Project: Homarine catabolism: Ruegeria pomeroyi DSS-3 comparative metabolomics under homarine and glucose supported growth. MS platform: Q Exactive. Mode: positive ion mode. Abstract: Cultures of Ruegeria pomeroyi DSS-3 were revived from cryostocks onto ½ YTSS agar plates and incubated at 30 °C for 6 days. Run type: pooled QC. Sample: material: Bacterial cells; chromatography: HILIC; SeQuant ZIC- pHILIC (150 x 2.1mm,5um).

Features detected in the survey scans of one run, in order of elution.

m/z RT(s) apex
492.8757 864 1.8e4
601.8517 864 1.7e4
607.8694 864 1.6e4
236.8897 864 1.5e4
193.1336 864 1.4e4
257.9324 865 8.6e4
123.0555 865 4.3e4
396.9141 865 3.3e4
377.8818 865 3.1e4
240.9059 865 2.9e4
412.8910 865 2.3e4
450.9038 865 1.4e4
335.9097 865 1.4e4
220.9158 866 6.4e4
398.8115 866 2.7e4
401.8687 866 2.6e4
475.8362 866 1.7e4
460.8143 866 1.5e4
183.9652 867 1.2e5
278.8618 867 8.4e4
338.9239 867 3.7e4
417.8460 867 2.5e4
340.8650 868 3.0e4
270.1481 868 2.7e4
264.8837 868 2.2e4
319.8790 868 1.8e4
261.9424 868 1.6e4
281.9198 868 1.5e4
382.8370 869 5.5e4
322.9465 870 3.3e4
297.8975 870 2.7e4
147.0764 870 2.2e4
303.9019 870 2.1e4
106.0528 870 1.5e4
258.9672 870 1.4e4
141.0004 871 5.9e4
300.8436 871 2.7e4
108.0578 871 1.8e4
297.0566 871 1.4e4
284.1967 871 1.4e4
148.0604 872 1.2e5
158.9125 872 6.4e4
360.9057 872 1.8e4
306.8517 872 1.6e4
303.9140 872 1.4e4
222.9111 873 2.6e4
325.8839 873 1.5e4
404.8189 873 1.4e4
226.9763 873 1.4e4
341.8611 873 1.4e4
284.8698 874 4.1e4
63.0642 874 2.0e4
215.0163 874 1.6e4
133.0761 874 1.4e4
344.9283 874 1.4e4
239.9229 877 4.7e4
281.9831 877 2.1e4
144.9344 877 1.8e4
205.9471 877 1.7e4
266.0056 877 1.4e4
224.9790 878 7.8e4
196.8685 878 1.4e4
180.8944 880 7.4e4
240.9569 881 6.6e4
105.0743 883 4.2e4
338.8855 883 1.9e4
106.0527 883 1.4e4
75.0560 885 1.1e5
166.9163 886 1.4e4
223.9450 887 4.9e4
270.8847 888 1.6e4
220.8870 889 1.9e4
106.0866 896 6.4e4
87.0923 897 7.2e4
156.9907 897 6.4e4
124.0871 897 3.4e4
126.1028 897 3.2e4
117.1025 897 2.6e4
288.2895 897 1.5e4
128.0820 897 1.4e4
133.0761 901 1.5e4
234.0770 905 7.1e4
261.1210 914 2.7e4
141.0004 915 6.9e4
141.0004 919 6.8e4
204.9129 922 4.2e4
356.8803 922 1.9e4
155.1179 922 1.4e4
61.0485 923 7.7e4
84.9118 923 2.1e4
420.3318 923 1.9e4
203.0067 924 1.4e4
92.0711 925 1.9e4
106.0529 925 1.8e4
316.1883 929 3.2e4
255.8965 929 1.4e4
261.9462 936 1.5e4
280.8996 937 1.4e4
218.9364 942 3.5e4
75.0560 943 1.2e5
